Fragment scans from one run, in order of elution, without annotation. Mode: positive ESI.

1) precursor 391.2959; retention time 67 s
MZ | RelativeIntensity
149.023 | 100.0
274.879 | 43.8
283.027 | 43.8
247.966 | 41.3
309.166 | 38.0
260.912 | 37.2
255.138 | 33.9
299.052 | 33.9
151.046 | 33.1
221.111 | 33.1
135.076 | 32.2
149.064 | 30.6
305.213 | 29.8
186.906 | 28.9
374.831 | 28.9
389.269 | 28.9
333.264 | 28.1
348.897 | 28.1

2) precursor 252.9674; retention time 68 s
MZ | RelativeIntensity
198.931 | 100.0
216.945 | 79.3
234.953 | 78.0
164.932 | 38.7
182.933 | 37.3
134.944 | 36.7
235.953 | 35.3
136.919 | 32.7
236.933 | 32.7
204.108 | 32.0
138.962 | 30.7
132.901 | 30.0
174.992 | 28.7
190.954 | 28.7
236.959 | 28.7
232.856 | 28.0
165.900 | 27.3
130.008 | 25.3

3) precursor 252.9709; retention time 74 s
MZ | RelativeIntensity
216.940 | 100.0
234.952 | 84.7
198.930 | 58.0
164.973 | 38.9
235.962 | 36.6
152.080 | 32.8
248.892 | 32.8
134.949 | 31.3
160.905 | 30.5
236.944 | 30.5
133.099 | 29.8
137.094 | 27.5
200.926 | 26.7
158.932 | 25.2
199.911 | 25.2
218.789 | 25.2
149.908 | 24.4
216.897 | 24.4

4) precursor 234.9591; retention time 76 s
MZ | RelativeIntensity
198.931 | 100.0
131.081 | 43.2
195.913 | 27.6
197.042 | 24.3
160.933 | 21.6
163.043 | 21.1
174.959 | 20.5
196.916 | 20.5
217.938 | 20.5
125.092 | 20.0
119.957 | 19.5
185.917 | 18.9
204.900 | 18.9
217.117 | 18.9
175.929 | 17.8
209.930 | 17.8
213.082 | 16.8
182.984 | 15.7

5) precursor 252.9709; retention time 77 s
MZ | RelativeIntensity
216.939 | 100.0
234.951 | 78.4
236.946 | 38.9
198.930 | 38.0
199.926 | 25.5
186.924 | 25.0
96.880 | 24.5
201.947 | 22.1
177.931 | 21.2
168.977 | 20.7
98.960 | 19.2
174.988 | 19.2
152.957 | 18.8
218.941 | 17.8
134.942 | 16.3
123.083 | 15.9
156.971 | 15.9
201.925 | 15.9

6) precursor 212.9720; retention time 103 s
MZ | RelativeIntensity
174.981 | 100.0
156.972 | 81.8
138.963 | 49.4
134.940 | 46.2
122.969 | 40.3
120.955 | 39.5
142.984 | 39.5
104.958 | 39.1
158.969 | 37.9
133.979 | 35.2
132.952 | 34.0
136.918 | 31.6
168.973 | 31.2
116.933 | 28.5
150.961 | 26.9
168.923 | 26.1
96.947 | 24.5
154.957 | 24.5

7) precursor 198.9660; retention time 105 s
MZ | RelativeIntensity
156.962 | 100.0
174.973 | 70.8
157.960 | 44.7
106.993 | 37.9
165.902 | 34.2
134.943 | 32.3
158.962 | 31.7
151.954 | 30.4
138.954 | 29.2
117.002 | 26.7
124.083 | 24.8
137.024 | 24.2
93.981 | 23.6
115.006 | 23.0
176.981 | 23.0
122.944 | 22.4
96.934 | 21.1
117.934 | 21.1

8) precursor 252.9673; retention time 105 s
MZ | RelativeIntensity
216.939 | 100.0
198.924 | 67.2
234.950 | 62.3
200.934 | 49.2
135.977 | 43.4
142.817 | 42.6
199.919 | 40.2
168.990 | 39.4
165.966 | 36.1
236.934 | 34.4
95.084 | 32.0
182.935 | 30.3
174.002 | 29.5
111.026 | 27.9
133.931 | 25.4
208.928 | 25.4
235.952 | 23.8
147.111 | 22.1

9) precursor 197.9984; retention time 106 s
MZ | RelativeIntensity
174.974 | 100.0
138.952 | 57.9
156.962 | 57.9
122.951 | 48.0
134.937 | 48.0
120.952 | 46.7
110.016 | 40.1
116.977 | 35.5
106.997 | 30.9
148.957 | 29.6
139.961 | 29.0
175.987 | 27.6
168.959 | 25.0
143.069 | 24.3
159.020 | 24.3
176.958 | 23.7
140.954 | 21.1
116.931 | 20.4

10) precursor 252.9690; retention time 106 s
MZ | RelativeIntensity
216.938 | 100.0
234.954 | 99.2
198.933 | 84.3
164.899 | 43.8
220.946 | 42.1
200.936 | 38.8
138.962 | 38.0
156.973 | 37.2
182.930 | 37.2
160.918 | 35.5
173.934 | 34.7
174.988 | 33.1
236.946 | 30.6
140.928 | 29.8
137.096 | 26.4
234.926 | 26.4
167.918 | 25.6
219.879 | 25.6

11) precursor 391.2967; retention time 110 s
MZ | RelativeIntensity
149.024 | 100.0
201.165 | 47.5
290.146 | 39.8
280.878 | 35.6
347.230 | 35.6
296.864 | 32.2
316.842 | 31.3
330.889 | 30.5
134.944 | 28.8
326.152 | 26.3
330.835 | 25.4
324.247 | 24.6
264.865 | 11.9

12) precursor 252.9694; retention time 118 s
MZ | RelativeIntensity
234.946 | 100.0
198.927 | 83.2
216.940 | 47.4
216.969 | 42.3
129.905 | 39.4
185.900 | 37.2
184.965 | 35.0
158.969 | 32.1
184.938 | 31.4
212.908 | 31.4
180.916 | 30.7
216.814 | 29.9
165.902 | 27.7
177.124 | 27.7
235.953 | 27.0
236.953 | 26.3
130.974 | 25.5
156.971 | 25.5

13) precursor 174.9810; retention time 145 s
MZ | RelativeIntensity
138.956 | 100.0
156.959 | 90.5
122.948 | 67.0
164.960 | 45.3
120.953 | 42.5
100.950 | 41.5
130.017 | 41.5
128.859 | 39.6
134.942 | 36.8
149.961 | 35.8
158.975 | 34.9
157.977 | 33.0
132.903 | 32.1
140.961 | 32.1
161.044 | 32.1
160.098 | 31.1
92.898 | 27.4
123.092 | 16.0

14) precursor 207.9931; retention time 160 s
MZ | RelativeIntensity
138.963 | 100.0
62.965 | 48.7
156.973 | 45.2
122.949 | 44.3
194.977 | 44.3
176.987 | 38.3
102.976 | 31.3
184.973 | 31.3
194.911 | 24.4
178.925 | 21.7
124.829 | 20.9

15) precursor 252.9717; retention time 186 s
MZ | RelativeIntensity
234.951 | 100.0
216.934 | 72.2
198.931 | 49.3
134.935 | 34.0
164.927 | 34.0
179.906 | 32.6
199.923 | 31.9
200.950 | 31.9
217.932 | 31.9
196.917 | 30.6
156.968 | 29.9
200.929 | 29.9
127.912 | 29.2
135.122 | 29.2
174.988 | 29.2
66.087 | 28.5
236.948 | 28.5
204.931 | 27.1

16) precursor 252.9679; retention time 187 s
MZ | RelativeIntensity
216.938 | 100.0
198.927 | 95.4
234.946 | 77.1
252.964 | 60.5
67.001 | 59.6
236.942 | 55.0
185.930 | 44.0
135.113 | 42.2
186.919 | 42.2
152.947 | 41.3
183.914 | 41.3
164.927 | 38.5
168.925 | 37.6
180.919 | 36.7
199.934 | 35.8
200.925 | 35.8
126.966 | 34.9
248.879 | 34.9

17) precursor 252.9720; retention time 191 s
MZ | RelativeIntensity
234.954 | 100.0
198.928 | 60.1
216.940 | 49.4
150.965 | 36.1
175.070 | 36.1
155.915 | 34.2
167.920 | 31.6
116.926 | 28.5
139.940 | 27.9
153.921 | 27.9
218.935 | 27.2
154.911 | 26.6
129.065 | 26.0
205.119 | 26.0
140.921 | 25.3
168.928 | 25.3
111.047 | 24.7
191.907 | 24.7

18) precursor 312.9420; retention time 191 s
MZ | RelativeIntensity
276.910 | 100.0
214.940 | 64.8
193.117 | 48.1
262.828 | 43.5
149.061 | 40.7
263.904 | 40.7
217.894 | 38.9
247.208 | 38.0
231.897 | 37.0
294.987 | 37.0
166.023 | 36.1
294.918 | 35.2
258.900 | 33.3
199.076 | 32.4
259.897 | 31.5
217.941 | 30.6
227.887 | 30.6
295.904 | 29.6

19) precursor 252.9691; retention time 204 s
MZ | RelativeIntensity
216.937 | 100.0
198.933 | 94.2
234.950 | 72.7
198.918 | 53.7
235.952 | 47.1
218.927 | 45.5
210.918 | 44.6
174.988 | 34.7
208.005 | 34.7
198.925 | 32.2
139.049 | 30.6
127.960 | 28.9
236.938 | 28.9
200.936 | 27.3
91.052 | 25.6
234.904 | 25.6
150.970 | 24.8
183.911 | 21.5

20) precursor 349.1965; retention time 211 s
MZ | RelativeIntensity
162.969 | 100.0
297.893 | 91.6
271.911 | 88.2
264.894 | 81.4
300.972 | 79.7
225.866 | 74.6
307.894 | 72.9
263.858 | 71.2
267.153 | 71.2
304.827 | 71.2
209.080 | 69.5
244.876 | 67.8
346.851 | 67.8
144.978 | 66.1
145.047 | 66.1
195.091 | 66.1
136.065 | 64.4
311.055 | 64.4

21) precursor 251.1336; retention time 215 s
MZ | RelativeIntensity
198.933 | 100.0
216.940 | 96.2
106.968 | 55.3
234.950 | 52.3
168.920 | 40.2
212.914 | 36.4
233.932 | 32.6
235.948 | 32.6
240.912 | 32.6
155.883 | 31.8
164.020 | 31.8
180.930 | 31.8
103.050 | 29.5
196.933 | 29.5
234.925 | 29.5
107.050 | 28.8
182.973 | 28.8
116.926 | 26.5

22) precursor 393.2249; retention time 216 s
MZ | RelativeIntensity
149.022 | 100.0
208.979 | 98.7
116.078 | 72.7
324.217 | 72.7
109.107 | 71.4
383.875 | 67.5
344.390 | 61.0
374.804 | 61.0
338.858 | 59.7
302.895 | 57.1
139.100 | 55.8
226.959 | 53.2
305.039 | 51.9
142.116 | 50.6
151.183 | 50.6
345.866 | 48.1
158.017 | 46.7
239.059 | 46.7

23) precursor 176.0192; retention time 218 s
MZ | RelativeIntensity
156.962 | 100.0
138.951 | 67.7
133.982 | 42.3
120.948 | 35.4
101.954 | 33.1
118.018 | 33.1
174.013 | 30.0
173.024 | 23.8
134.944 | 20.8
158.867 | 18.5
120.079 | 15.4

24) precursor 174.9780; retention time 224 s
MZ | RelativeIntensity
156.964 | 100.0
139.950 | 34.0
158.090 | 33.3
123.948 | 32.7
120.951 | 31.4
121.076 | 28.9
138.953 | 28.9
131.081 | 24.4
106.964 | 12.8
154.948 | 9.6

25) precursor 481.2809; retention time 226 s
MZ | RelativeIntensity
388.859 | 100.0
365.328 | 88.9
388.377 | 87.0
332.840 | 85.2
415.811 | 79.7
237.106 | 75.9
284.870 | 75.9
183.987 | 74.1
345.896 | 74.1
378.842 | 72.3
398.379 | 72.3
420.822 | 72.3
347.344 | 68.5
351.829 | 68.5
409.419 | 68.5
412.037 | 68.5
403.293 | 66.7
296.192 | 63.0

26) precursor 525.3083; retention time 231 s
MZ | RelativeIntensity
400.826 | 100.0
446.870 | 94.5
447.872 | 88.9
398.979 | 77.8
225.044 | 74.1
274.870 | 66.7
396.792 | 66.7
400.886 | 66.7
513.669 | 64.8
320.038 | 61.1
432.866 | 61.1
381.173 | 57.4
399.238 | 50.0
508.764 | 50.0
334.956 | 46.3

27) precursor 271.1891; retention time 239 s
MZ | RelativeIntensity
185.119 | 100.0
198.126 | 94.1
226.162 | 82.4
196.113 | 53.8
213.152 | 45.6
184.113 | 38.0
212.141 | 36.3
153.924 | 33.3
211.139 | 33.3
210.929 | 29.8
136.924 | 26.9
151.002 | 26.9
152.994 | 26.9
242.912 | 26.9
186.120 | 26.3
130.017 | 25.7
171.104 | 25.7
227.157 | 25.7

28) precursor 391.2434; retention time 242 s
MZ | RelativeIntensity
149.019 | 100.0
256.020 | 78.5
141.060 | 72.9
279.163 | 70.0
361.281 | 65.7
264.092 | 62.8
389.252 | 61.4
329.880 | 58.6
332.226 | 57.1
150.023 | 55.7
289.950 | 55.7
144.961 | 54.3
372.876 | 54.3
338.884 | 45.7
388.777 | 45.7
167.032 | 42.9
194.991 | 42.9
299.986 | 42.9

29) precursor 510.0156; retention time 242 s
MZ | RelativeIntensity
507.315 | 100.0
159.065 | 98.2
443.242 | 96.5
413.270 | 93.0
493.253 | 85.9
290.116 | 84.2
434.785 | 78.9
451.480 | 77.2
243.228 | 75.4
319.078 | 73.7
485.951 | 71.9
379.803 | 70.2
228.133 | 64.9
348.176 | 64.9
452.712 | 64.9
459.871 | 63.1
459.449 | 61.4
447.324 | 59.6

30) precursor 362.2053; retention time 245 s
MZ | RelativeIntensity
230.931 | 100.0
307.820 | 92.3
328.262 | 86.6
262.912 | 84.6
338.911 | 76.9
319.896 | 71.1
282.154 | 65.4
307.150 | 65.4
177.122 | 63.5
324.888 | 63.5
257.851 | 61.6
199.033 | 59.6
274.962 | 48.1
320.876 | 40.4
191.111 | 38.5
255.167 | 38.5
296.877 | 30.8
174.954 | 11.5

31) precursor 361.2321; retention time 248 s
MZ | RelativeIntensity
158.095 | 100.0
226.920 | 100.0
216.879 | 98.2
248.920 | 89.3
271.918 | 87.5
280.878 | 87.5
290.893 | 85.7
133.066 | 82.2
232.862 | 82.2
142.105 | 78.6
206.927 | 78.6
295.832 | 78.6
188.069 | 75.0
264.917 | 75.0
320.911 | 71.4
217.099 | 64.3
227.938 | 60.7
253.050 | 60.7

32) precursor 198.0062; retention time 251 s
MZ | RelativeIntensity
156.963 | 100.0
176.978 | 68.1
138.961 | 61.7
174.970 | 58.2
134.942 | 51.8
106.991 | 47.5
120.958 | 45.4
110.898 | 36.9
140.958 | 34.7
172.046 | 34.7
81.005 | 31.9
158.968 | 31.2
116.933 | 29.1
111.009 | 28.4
136.972 | 27.7
152.952 | 24.1
128.964 | 22.7
139.952 | 22.0

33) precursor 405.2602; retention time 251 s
MZ | RelativeIntensity
268.943 | 100.0
236.028 | 91.1
306.860 | 91.1
318.872 | 87.6
403.708 | 87.6
254.897 | 84.0
271.882 | 82.1
339.217 | 82.1
312.890 | 78.6
302.826 | 76.8
186.906 | 73.2
281.175 | 73.2
359.256 | 73.2
167.106 | 71.4
371.797 | 69.7
403.213 | 67.9
341.233 | 66.1
250.868 | 64.3

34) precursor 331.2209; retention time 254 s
MZ | RelativeIntensity
329.189 | 100.0
238.921 | 75.0
221.977 | 69.7
216.894 | 67.1
249.907 | 65.8
274.893 | 64.5
185.914 | 61.8
230.013 | 61.8
269.923 | 61.8
329.227 | 60.5
189.045 | 59.2
194.914 | 59.2
290.890 | 59.2
215.890 | 57.9
211.899 | 56.6
248.246 | 56.6
286.076 | 53.9
297.907 | 53.9

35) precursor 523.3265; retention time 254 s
MZ | RelativeIntensity
397.856 | 100.0
366.421 | 93.9
445.063 | 91.8
214.917 | 85.7
222.879 | 85.7
394.789 | 85.7
414.267 | 83.7
413.222 | 81.6
452.002 | 81.6
337.877 | 79.6
349.232 | 77.6
353.126 | 77.6
403.345 | 77.6
444.916 | 75.5
454.289 | 73.5
413.263 | 71.4
306.850 | 67.4
353.006 | 67.4

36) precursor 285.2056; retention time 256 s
MZ | RelativeIntensity
184.968 | 100.0
158.967 | 94.5
199.136 | 94.5
223.099 | 92.7
240.227 | 90.9
226.928 | 89.1
185.117 | 85.5
216.938 | 81.8
222.911 | 81.8
229.027 | 81.8
240.202 | 81.8
269.913 | 81.8
115.969 | 80.0
236.910 | 80.0
264.917 | 80.0
152.043 | 78.2
230.931 | 76.4
246.896 | 74.5

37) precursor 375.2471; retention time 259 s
MZ | RelativeIntensity
263.125 | 100.0
331.882 | 90.0
329.883 | 81.7
215.057 | 80.0
282.010 | 78.4
195.102 | 76.7
243.803 | 75.0
139.006 | 71.7
203.909 | 71.7
290.011 | 71.7
320.958 | 68.4
336.882 | 66.7
320.184 | 63.3
287.906 | 61.7
293.151 | 61.7
320.897 | 61.7
331.211 | 61.7
354.885 | 61.7

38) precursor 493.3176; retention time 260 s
MZ | RelativeIntensity
175.072 | 100.0
346.881 | 91.7
431.789 | 83.3
209.109 | 80.0
438.841 | 80.0
111.963 | 75.0
268.101 | 70.0
308.120 | 66.7
319.376 | 66.7
491.287 | 63.4
389.428 | 61.7
369.880 | 60.0
322.864 | 56.7
430.826 | 55.0
453.839 | 50.0
431.876 | 48.3
242.955 | 46.7
436.783 | 46.7

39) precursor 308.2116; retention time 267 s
MZ | RelativeIntensity
210.128 | 100.0
194.092 | 29.3
218.884 | 26.2
264.082 | 26.2
210.219 | 25.1
132.086 | 24.1
131.083 | 23.6
238.168 | 22.0
212.136 | 21.5
61.067 | 20.9
268.969 | 20.9
228.897 | 20.4
152.955 | 19.4
245.076 | 18.3
196.116 | 17.8
211.135 | 17.3
212.929 | 17.3
195.027 | 16.7

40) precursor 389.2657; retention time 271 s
MZ | RelativeIntensity
149.022 | 100.0
303.030 | 65.3
251.896 | 51.0
233.078 | 49.0
324.404 | 49.0
264.079 | 47.9
279.895 | 47.9
328.378 | 47.9
184.927 | 46.9
321.864 | 46.9
275.857 | 45.9
121.032 | 43.9
199.073 | 43.9
365.838 | 42.9
280.075 | 41.9
343.184 | 41.9
97.994 | 39.8
165.085 | 39.8

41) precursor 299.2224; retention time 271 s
MZ | RelativeIntensity
198.127 | 100.0
184.115 | 87.2
254.190 | 58.1
212.139 | 52.7
200.138 | 43.2
227.932 | 42.6
229.949 | 40.6
230.076 | 39.9
215.898 | 37.8
212.113 | 37.2
185.121 | 34.5
167.034 | 32.4
212.159 | 32.4
135.053 | 31.8
185.113 | 31.8
210.130 | 31.8
216.984 | 31.8
168.080 | 30.4

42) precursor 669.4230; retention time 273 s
MZ | RelativeIntensity
554.747 | 100.0
222.876 | 97.6
518.744 | 88.1
522.818 | 85.7
630.846 | 83.3
508.711 | 80.9
183.062 | 78.6
441.815 | 71.4
552.845 | 71.4
552.803 | 66.7
633.273 | 66.7
514.975 | 61.9
560.665 | 52.4
609.097 | 52.4
647.993 | 40.5
654.897 | 33.3
363.205 | 14.3
448.407 | 14.3

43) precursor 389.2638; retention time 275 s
MZ | RelativeIntensity
149.024 | 100.0
387.240 | 92.7
261.050 | 55.6
279.120 | 53.6
336.013 | 52.6
134.035 | 50.5
197.915 | 50.5
97.064 | 48.5
309.253 | 47.4
166.081 | 46.4
221.111 | 46.4
286.881 | 46.4
307.300 | 46.4
150.025 | 44.3
213.111 | 43.3
331.211 | 42.3
249.926 | 41.2
211.004 | 39.2

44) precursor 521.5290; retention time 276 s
MZ | RelativeIntensity
392.841 | 100.0
404.485 | 87.9
399.047 | 82.8
339.155 | 81.0
152.146 | 77.6
413.277 | 77.6
283.875 | 75.9
498.496 | 72.4
358.369 | 69.0
366.855 | 67.2
164.916 | 65.5
97.062 | 56.9
449.812 | 56.9
463.288 | 55.2
389.790 | 53.5
295.866 | 51.7
95.005 | 50.0
313.087 | 46.5

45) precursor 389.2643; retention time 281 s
MZ | RelativeIntensity
149.021 | 100.0
299.858 | 52.5
303.155 | 48.3
320.748 | 48.3
121.097 | 43.2
110.976 | 41.5
322.858 | 41.5
251.840 | 40.7
277.135 | 40.7
346.905 | 39.0
370.881 | 39.0
336.963 | 38.1
319.864 | 37.3
153.093 | 33.9
247.118 | 33.1
212.917 | 32.2
286.881 | 31.3
272.881 | 29.7

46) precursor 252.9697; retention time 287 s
MZ | RelativeIntensity
222.926 | 100.0
188.069 | 96.8
179.032 | 90.5
216.935 | 79.3
232.109 | 76.2
234.948 | 76.2
146.104 | 73.0
252.972 | 71.4
237.729 | 69.8
156.974 | 68.3
166.978 | 68.3
135.076 | 65.1
243.095 | 65.1
146.863 | 60.3
153.088 | 60.3
184.965 | 60.3
140.907 | 58.7
160.111 | 58.7

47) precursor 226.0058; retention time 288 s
MZ | RelativeIntensity
138.964 | 100.0
120.949 | 79.8
174.984 | 73.9
184.966 | 60.5
101.964 | 42.0
98.964 | 40.3
175.985 | 40.3
137.026 | 38.6
180.941 | 37.8
122.964 | 35.3
196.919 | 35.3
123.121 | 34.4
149.098 | 34.4
126.962 | 33.6
148.949 | 33.6
176.974 | 33.6
119.960 | 31.9
156.977 | 31.9

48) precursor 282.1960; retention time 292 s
MZ | RelativeIntensity
184.112 | 100.0
185.115 | 14.3
182.096 | 12.9
186.908 | 12.9
134.946 | 12.4
239.924 | 11.9
210.133 | 11.4
169.091 | 10.2
186.117 | 9.8
212.139 | 9.5
121.100 | 9.0
110.938 | 8.8
156.884 | 8.8
203.069 | 8.6
157.008 | 8.3
238.161 | 8.3
183.070 | 7.9
203.889 | 7.9

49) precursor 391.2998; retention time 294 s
MZ | RelativeIntensity
149.022 | 100.0
389.250 | 50.8
311.884 | 48.2
150.022 | 37.7
177.037 | 35.1
255.965 | 33.5
318.204 | 31.4
359.859 | 29.8
347.192 | 28.8
273.854 | 28.3
316.888 | 27.8
318.880 | 27.8
246.886 | 27.2
263.904 | 27.2
191.979 | 26.7
340.869 | 26.7
296.713 | 26.2
328.374 | 26.2

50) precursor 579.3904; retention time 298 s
MZ | RelativeIntensity
557.413 | 100.0
533.278 | 92.7
539.018 | 90.3
139.007 | 85.4
201.089 | 85.4
401.987 | 80.5
419.236 | 75.6
221.085 | 73.2
425.063 | 73.2
490.794 | 73.2
577.405 | 73.2
407.055 | 70.8
379.799 | 63.4
393.216 | 63.4
376.846 | 61.0
455.809 | 53.7
577.768 | 48.8
555.047 | 46.3

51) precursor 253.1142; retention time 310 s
MZ | RelativeIntensity
234.948 | 100.0
138.969 | 45.7
194.933 | 43.1
111.041 | 38.8
182.962 | 38.8
199.938 | 37.9
58.087 | 36.2
98.974 | 36.2
198.925 | 36.2
202.967 | 34.5
124.074 | 33.6
155.977 | 33.6
217.938 | 33.6
236.934 | 31.0
131.072 | 29.3
210.068 | 29.3
116.952 | 28.4
139.011 | 27.6

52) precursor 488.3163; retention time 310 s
MZ | RelativeIntensity
426.175 | 100.0
413.290 | 92.9
429.848 | 77.4
413.994 | 71.8
385.389 | 70.4
339.173 | 69.0
350.877 | 66.2
410.833 | 66.2
191.144 | 63.4
344.187 | 63.4
378.999 | 63.4
250.146 | 53.5
331.947 | 53.5
394.816 | 53.5
448.845 | 52.1
436.234 | 50.7
179.130 | 49.3
361.136 | 49.3

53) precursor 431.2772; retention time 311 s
MZ | RelativeIntensity
198.085 | 100.0
324.881 | 87.9
201.170 | 82.7
429.175 | 79.3
338.843 | 75.8
294.953 | 74.1
67.080 | 72.4
212.136 | 72.4
292.112 | 72.4
398.852 | 68.9
319.899 | 67.2
319.156 | 65.5
306.874 | 63.8
369.823 | 60.3
392.999 | 60.3
129.002 | 56.9
291.844 | 53.4
300.192 | 53.4

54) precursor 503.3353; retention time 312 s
MZ | RelativeIntensity
370.819 | 100.0
367.832 | 93.0
125.034 | 82.5
453.966 | 82.5
347.137 | 71.9
109.099 | 70.2
399.843 | 66.7
373.138 | 64.9
410.870 | 63.1
189.089 | 59.6
228.202 | 54.4
408.349 | 54.4
352.834 | 52.6
355.358 | 52.6
366.935 | 52.6
375.926 | 50.9
187.148 | 49.1
428.821 | 49.1

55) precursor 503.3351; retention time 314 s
MZ | RelativeIntensity
181.080 | 100.0
263.090 | 100.0
244.992 | 75.4
165.085 | 72.3
324.401 | 72.3
311.003 | 69.2
211.123 | 66.1
351.878 | 66.1
187.001 | 63.0
205.154 | 60.0
371.832 | 60.0
374.824 | 60.0
295.186 | 58.4
368.355 | 56.9
375.244 | 55.4
462.565 | 55.4
294.188 | 53.8
434.815 | 53.8

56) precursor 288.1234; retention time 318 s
MZ | RelativeIntensity
201.081 | 100.0
237.096 | 59.9
183.068 | 55.9
219.090 | 49.6
221.926 | 45.7
103.075 | 41.7
228.172 | 40.9
145.134 | 40.2
115.074 | 39.4
178.981 | 39.4
219.118 | 38.6
187.064 | 36.2
231.004 | 36.2
191.070 | 35.4
227.028 | 34.6
144.984 | 33.9
204.086 | 33.9
240.924 | 33.9

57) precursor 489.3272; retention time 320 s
MZ | RelativeIntensity
183.070 | 100.0
201.079 | 66.1
341.357 | 51.4
369.047 | 49.5
191.029 | 48.6
283.087 | 47.7
322.039 | 47.7
327.186 | 46.8
425.801 | 45.9
366.847 | 44.9
237.100 | 42.2
305.951 | 42.2
410.834 | 41.3
346.201 | 40.4
223.057 | 39.5
325.872 | 39.5
357.394 | 39.5
166.916 | 38.5

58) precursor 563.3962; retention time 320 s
MZ | RelativeIntensity
426.015 | 100.0
466.812 | 89.0
296.120 | 81.2
449.944 | 78.1
220.937 | 76.5
548.283 | 76.5
146.027 | 73.4
233.084 | 73.4
342.757 | 71.8
459.027 | 71.8
477.438 | 71.8
283.959 | 70.3
189.089 | 68.7
267.111 | 67.2
433.948 | 67.2
351.168 | 65.6
433.409 | 65.6
429.952 | 62.5

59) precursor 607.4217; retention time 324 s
MZ | RelativeIntensity
239.140 | 100.0
388.064 | 78.8
498.759 | 78.8
514.249 | 76.9
277.188 | 75.0
396.849 | 75.0
431.878 | 73.1
449.104 | 73.1
566.932 | 73.1
307.008 | 67.3
468.776 | 67.3
546.961 | 67.3
560.133 | 67.3
508.784 | 63.5
590.120 | 63.5
605.209 | 61.5
297.125 | 59.6
455.971 | 59.6

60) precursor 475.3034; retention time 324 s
MZ | RelativeIntensity
267.105 | 100.0
153.055 | 98.2
334.003 | 96.4
268.177 | 92.7
308.957 | 87.3
367.192 | 85.5
202.058 | 83.6
265.206 | 83.6
328.876 | 81.8
312.951 | 80.0
472.083 | 78.2
373.008 | 76.4
427.204 | 76.4
171.100 | 72.7
155.159 | 70.9
200.060 | 70.9
264.124 | 69.1
305.138 | 65.5

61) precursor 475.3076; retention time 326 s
MZ | RelativeIntensity
317.895 | 100.0
124.086 | 94.6
371.246 | 91.1
418.323 | 83.9
146.095 | 82.1
151.109 | 80.3
219.083 | 80.3
251.180 | 78.5
310.346 | 78.5
386.352 | 75.0
270.921 | 71.4
308.903 | 69.6
306.174 | 67.8
200.096 | 66.1
324.971 | 66.1
326.106 | 66.1
429.282 | 66.1
433.260 | 64.3

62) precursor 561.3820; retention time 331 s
MZ | RelativeIntensity
293.151 | 100.0
406.244 | 93.3
165.090 | 88.3
473.813 | 86.6
552.803 | 85.0
270.191 | 80.0
480.779 | 75.0
525.078 | 71.7
233.026 | 70.0
493.956 | 70.0
442.464 | 66.7
559.320 | 66.7
345.086 | 65.0
379.005 | 63.3
313.126 | 61.6
402.821 | 61.6
327.181 | 60.0
352.834 | 60.0

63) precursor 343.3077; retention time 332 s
MZ | RelativeIntensity
240.233 | 100.0
241.234 | 22.2
297.890 | 13.2
99.081 | 12.0
253.884 | 10.0
283.077 | 9.6
183.194 | 9.3
255.883 | 9.1
129.040 | 8.7
280.825 | 8.7
305.001 | 8.3
329.681 | 7.9
242.940 | 7.3
243.250 | 7.3
183.174 | 7.1
159.115 | 6.7
213.972 | 6.7
159.078 | 5.7

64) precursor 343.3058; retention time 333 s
MZ | RelativeIntensity
240.232 | 100.0
183.170 | 12.4
241.235 | 10.4
97.094 | 8.8
219.976 | 8.6
272.897 | 8.3
165.174 | 8.2
185.006 | 7.9
244.198 | 7.9
226.111 | 7.6
135.076 | 7.4
153.058 | 7.4
269.949 | 7.4
331.215 | 7.4
256.842 | 7.2
170.065 | 7.1
95.086 | 6.9
215.892 | 6.9

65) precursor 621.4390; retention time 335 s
MZ | RelativeIntensity
469.383 | 100.0
529.008 | 96.3
322.822 | 89.1
452.848 | 81.8
450.015 | 76.3
500.147 | 72.7
106.097 | 69.1
455.453 | 69.1
337.197 | 63.6
486.794 | 58.2
569.883 | 58.2
480.976 | 56.4
556.932 | 56.4
360.249 | 54.5
573.199 | 54.5
529.200 | 52.7
556.882 | 52.7
494.275 | 50.9

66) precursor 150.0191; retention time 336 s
MZ | RelativeIntensity
119.073 | 100.0
114.546 | 27.9
134.942 | 27.9
97.506 | 4.3

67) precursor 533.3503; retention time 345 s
MZ | RelativeIntensity
432.007 | 100.0
105.034 | 98.1
466.092 | 96.2
430.907 | 90.4
479.930 | 90.4
270.896 | 88.5
500.771 | 88.5
530.126 | 88.5
295.939 | 84.6
383.331 | 84.6
183.141 | 82.7
333.190 | 78.8
474.192 | 78.8
262.868 | 75.0
348.344 | 75.0
356.170 | 73.1
235.131 | 69.3
315.201 | 69.3

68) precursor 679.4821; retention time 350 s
MZ | RelativeIntensity
387.210 | 100.0
117.065 | 90.4
396.928 | 86.6
509.210 | 86.6
533.104 | 82.7
636.022 | 82.7
522.855 | 80.8
541.075 | 80.8
660.968 | 76.9
99.885 | 73.1
483.761 | 71.2
545.714 | 69.3
555.761 | 67.3
128.131 | 65.4
422.826 | 65.4
488.514 | 65.4
551.714 | 65.4
525.092 | 63.5

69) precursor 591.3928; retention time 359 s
MZ | RelativeIntensity
463.542 | 100.0
260.055 | 98.3
158.962 | 91.4
407.075 | 87.9
465.901 | 86.2
545.353 | 82.8
467.961 | 81.1
188.993 | 75.9
379.183 | 74.1
476.538 | 72.4
496.800 | 72.4
207.094 | 67.2
461.803 | 65.5
483.835 | 65.5
283.101 | 63.8
309.170 | 63.8
355.167 | 63.8
533.246 | 63.8

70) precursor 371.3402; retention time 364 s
MZ | RelativeIntensity
268.263 | 100.0
269.267 | 26.2
354.881 | 24.3
273.848 | 22.5
101.014 | 19.8
223.093 | 19.8
111.125 | 18.7
123.120 | 18.7
127.077 | 18.7
294.896 | 18.3
209.127 | 18.0
187.192 | 17.6
109.066 | 17.2
212.105 | 17.2
205.941 | 16.9
216.947 | 16.9
273.809 | 16.5
309.142 | 16.5

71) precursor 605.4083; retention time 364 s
MZ | RelativeIntensity
396.848 | 100.0
375.954 | 86.5
454.888 | 84.8
343.258 | 83.1
428.476 | 83.1
133.101 | 81.4
411.428 | 81.4
551.887 | 79.7
266.134 | 78.0
431.307 | 74.6
115.964 | 72.9
455.890 | 71.2
393.383 | 69.5
273.154 | 67.8
293.182 | 66.1
453.230 | 64.4
603.261 | 62.8
378.835 | 57.7

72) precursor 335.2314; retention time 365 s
MZ | RelativeIntensity
294.920 | 100.0
101.944 | 84.6
111.085 | 78.5
274.870 | 78.5
183.003 | 76.9
276.917 | 72.3
206.135 | 66.2
223.167 | 64.6
260.920 | 64.6
224.135 | 63.1
109.103 | 61.5
213.062 | 58.4
121.095 | 53.9
176.104 | 50.8
273.911 | 50.8
251.909 | 49.2
221.079 | 43.1
261.144 | 43.1

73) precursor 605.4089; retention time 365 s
MZ | RelativeIntensity
117.092 | 100.0
388.205 | 72.3
382.765 | 69.2
533.775 | 69.2
271.174 | 64.6
334.789 | 64.6
362.235 | 63.1
372.858 | 63.1
158.965 | 60.0
428.410 | 60.0
400.982 | 58.4
337.248 | 56.9
340.979 | 55.4
423.845 | 55.4
475.028 | 55.4
579.095 | 53.8
278.110 | 52.3
374.894 | 52.3

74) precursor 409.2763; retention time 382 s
MZ | RelativeIntensity
407.278 | 100.0
198.978 | 83.6
140.034 | 78.7
319.370 | 73.8
333.222 | 73.8
407.314 | 73.8
330.900 | 72.1
151.923 | 70.5
262.858 | 70.5
332.891 | 70.5
383.166 | 68.8
407.199 | 65.5
288.894 | 63.9
320.267 | 63.9
344.181 | 63.9
345.212 | 63.9
370.873 | 63.9
241.172 | 62.3

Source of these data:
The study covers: Acropora, Porites
Instrument: maXis
Sample: setting: Starbuck island; material: coral or algae tissue disc; method: maXis qTOF positive mode; transect sample: A; extract: 70% methanol
Data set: Southern Line Islands Coral Interactions metabolome
MassIVE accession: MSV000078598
